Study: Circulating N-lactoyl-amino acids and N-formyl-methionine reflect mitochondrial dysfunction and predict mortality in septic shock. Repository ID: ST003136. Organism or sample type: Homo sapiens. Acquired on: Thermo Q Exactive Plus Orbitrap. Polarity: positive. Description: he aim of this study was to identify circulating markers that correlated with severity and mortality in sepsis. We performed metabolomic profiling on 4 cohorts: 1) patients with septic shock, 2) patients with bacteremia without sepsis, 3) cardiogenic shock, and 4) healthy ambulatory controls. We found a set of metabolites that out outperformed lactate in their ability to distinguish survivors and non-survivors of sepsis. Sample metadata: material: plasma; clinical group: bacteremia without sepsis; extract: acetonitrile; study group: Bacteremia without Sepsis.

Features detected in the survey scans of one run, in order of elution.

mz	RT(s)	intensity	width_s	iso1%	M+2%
640.034	355	7.3e5	5	-	-
745.998	355	7.3e5	6	-	-
675.977	355	7.0e5	6	-	-
929.068	355	6.8e5	6	-	-
552.971	355	6.5e5	6	-	-
593.973	355	5.8e5	6	-	-
566.974	355	5.8e5	5	-	-
757.979	355	5.7e5	7	-	-
541.034	355	5.4e5	5	-	-
400.990	355	5.3e5	5	-	-
828.000	355	5.2e5	8	-	-
101.071	355	4.9e5	5	-	-
716.977	355	4.5e5	7	-	-
529.512	355	4.5e5	5	-	-
371.020	355	4.2e5	6	-	-
511.970	355	4.0e5	5	-	-
769.960	355	3.7e5	5	-	-
652.516	355	3.6e5	5	-	-
910.003	355	3.4e5	5	-	-
839.982	355	3.4e5	5	-	-
798.980	355	3.3e5	5	-	-
354.009	355	3.1e5	18	-	-
664.497	355	3.1e5	5	-	-
704.999	356	8.3e5	5	48	-
775.020	356	6.4e5	5	-	-
634.975	356	6.1e5	10	-	-
304.026	356	5.9e5	7	-	-
582.494	356	3.7e5	5	-	-
436.012	356	3.3e5	17	-	-
110.071	357	1.0e6	7	-	-
446.050	357	9.3e5	7	-	-
528.053	357	8.6e5	9	-	-
610.055	357	7.5e5	8	-	-
692.059	357	3.7e5	9	-	-
891.945	357	3.3e5	30	-	-
396.023	358	1.5e6	5	-	-
399.033	358	1.1e6	5	-	-
563.039	358	9.0e5	6	-	-
128.949	358	8.6e5	22	-	-
340.991	358	7.3e5	7	-	-
422.994	358	6.5e5	6	-	-
587.000	358	4.7e5	6	-	-
590.500	358	4.4e5	5	-	-
504.997	358	3.9e5	5	-	-
501.987	358	3.6e5	6	-	-
470.011	358	3.5e5	6	-	-
665.994	358	3.3e5	6	-	-
222.023	358	2.8e5	10	-	-
561.480	358	2.5e5	6	-	-
171.996	358	2.3e5	5	-	-
751.006	358	2.2e5	5	-	-
109.060	359	1.4e6	6	-	-
478.026	359	1.2e6	7	-	-
106.050	359	1.2e6	7	-	-
337.981	359	9.3e5	6	-	-
481.036	359	9.0e5	6	-	-
560.029	359	7.7e5	7	-	-
253.999	359	7.3e5	6	-	-
419.983	359	6.1e5	6	-	-
257.009	359	5.4e5	6	-	-
642.032	359	4.9e5	5	-	-
724.034	359	3.1e5	7	-	-
423.034	360	1.1e6	7	-	-
281.009	360	7.8e5	6	-	-
364.992	360	5.6e5	7	-	-
669.043	360	5.4e5	5	-	-
199.006	360	5.2e5	6	-	-
446.995	360	4.9e5	6	-	-
533.984	360	2.7e5	8	-	-
296.918	360	2.2e5	11	-	-
250.103	362	1.3e6	6	-	-
505.037	362	1.1e6	6	-	-
362.095	362	8.6e5	5	-	-
587.040	362	7.6e5	7	-	-
104.980	362	5.0e5	25	-	-
563.933	362	4.3e5	33	-	-
106.972	362	4.2e5	32	-	-
269.149	362	3.2e5	7	-	-
356.913	362	2.9e5	8	-	-
693.005	362	2.2e5	5	-	-
104.920	362	1.9e5	18	-	-
93.065	362	1.9e5	10	-	-
128.957	363	9.3e5	29	-	-
861.921	363	6.2e5	14	-	-
779.918	363	5.6e5	20	-	-
333.956	363	4.3e5	34	-	-
821.420	363	2.9e5	11	-	-
481.916	363	2.8e5	11	-	-
128.904	363	2.5e5	23	-	-
762.878	363	2.3e5	6	-	-
378.921	363	2.2e5	7	-	-
217.082	364	9.8e5	5	-	-
261.046	364	9.7e5	5	-	-
128.949	364	9.6e5	20	-	-
239.064	364	7.6e5	5	-	-
239.014	364	5.9e5	5	-	-
104.999	364	5.2e5	32	-	-
128.960	364	3.9e5	26	-	-
168.946	365	1.2e6	13	-	-
542.068	365	1.1e6	8	-	-
624.071	365	1.0e6	8	24	-
460.065	365	1.0e6	8	-	-
254.049	365	6.3e5	5	-	-
402.023	365	5.6e5	6	-	-
336.052	365	4.5e5	6	-	-
706.075	365	4.4e5	9	-	-
563.431	365	4.3e5	15	-	-
427.945	365	3.1e5	17	-	-
422.885	365	2.7e5	11	-	-
788.076	365	2.6e5	6	-	-
128.962	365	2.0e5	15	-	-
104.409	365	1.4e5	14	-	-
630.082	366	1.0e6	7	-	-
192.024	366	6.1e5	7	-	-
324.052	366	5.2e5	6	-	-
124.087	366	3.5e5	6	-	-
648.032	366	2.7e5	7	-	-
510.952	366	2.5e5	16	-	-
548.079	367	1.5e6	7	-	-
466.076	367	1.3e6	7	-	-
105.029	367	7.8e5	16	-	-
408.034	367	6.1e5	5	-	-
712.084	367	5.1e5	5	-	-
187.081	367	4.3e5	30	-	-
123.042	367	4.3e5	6	-	-
794.088	367	3.8e5	5	-	-
294.964	368	8.3e5	34	-	-
346.121	368	7.4e5	5	-	-
428.125	368	6.3e5	5	-	-
251.983	368	5.1e5	10	-	-
955.903	368	3.9e5	18	-	-
278.944	368	3.9e5	15	-	-
387.087	368	3.4e5	8	-	-
469.090	368	3.2e5	8	-	-
308.990	368	2.7e5	15	-	-
870.079	368	2.6e5	6	-	-
129.003	368	2.3e5	26	-	-
367.111	368	2.1e5	8	-	-
646.937	368	1.9e5	10	-	-
268.979	370	1.4e6	33	-	-
703.476	370	1.4e6	10	-	-
270.977	370	1.3e6	34	-	-
732.497	370	1.2e6	8	-	-
87.977	370	1.1e6	37	-	-
592.452	370	9.1e5	29	-	-
786.954	370	8.7e5	15	20	-
931.943	370	8.6e5	10	-	-
75.444	370	8.3e5	6	-	-
867.482	370	8.2e5	8	-	-
486.488	370	7.9e5	10	-	-
447.108	370	7.6e5	9	-	-
633.454	370	6.5e5	28	54	-
838.462	370	6.4e5	9	-	-
228.992	370	6.3e5	36	-	-
809.441	370	5.5e5	21	135	-
645.434	370	5.3e5	10	-	-
961.465	370	4.6e5	8	-	-
187.011	370	4.3e5	21	-	-
884.522	370	4.2e5	7	-	-
350.972	370	3.6e5	9	-	-
984.926	370	3.4e5	18	-	-
434.984	370	3.3e5	32	-	-
739.417	370	2.8e5	16	-	-
768.940	370	2.7e5	8	-	-
520.945	370	2.7e5	20	-	-
745.624	370	2.7e5	33	-	-
415.959	370	2.5e5	24	-	-
597.513	370	2.5e5	8	-	-
93.667	370	2.3e5	6	-	-
596.506	370	2.1e5	7	-	-
662.475	371	1.3e6	10	-	-
849.940	371	9.7e5	17	27	-
785.479	371	9.1e5	8	-	-
376.967	371	8.5e5	11	-	-
756.458	371	7.6e5	10	-	-
932.445	371	3.8e5	9	-	-
788.935	371	3.2e5	9	-	-
684.926	371	3.2e5	18	-	-
868.956	371	3.1e5	15	-	-
187.024	371	3.1e5	9	-	-
966.526	371	2.5e5	5	-	-
780.420	371	2.4e5	16	-	-
908.985	371	2.3e5	7	-	-
813.999	372	1.4e6	8	70	-
972.946	372	1.0e6	10	-	-
269.146	372	6.2e5	15	-	-
742.966	372	6.1e5	10	-	-
879.462	372	5.4e5	9	-	-
268.847	372	3.8e5	11	-	-
457.467	372	2.9e5	15	-	-
169.980	372	2.4e5	17	-	-
286.970	372	2.1e5	10	-	-
650.494	373	1.5e6	9	-	-
855.000	373	1.3e6	8	58	-
744.478	373	1.2e6	10	-	-
773.499	373	8.0e5	8	-	-
351.019	373	6.6e5	6	-	-
950.961	373	4.7e5	17	-	-
843.521	373	4.4e5	7	-	-
937.505	373	4.0e5	7	-	-
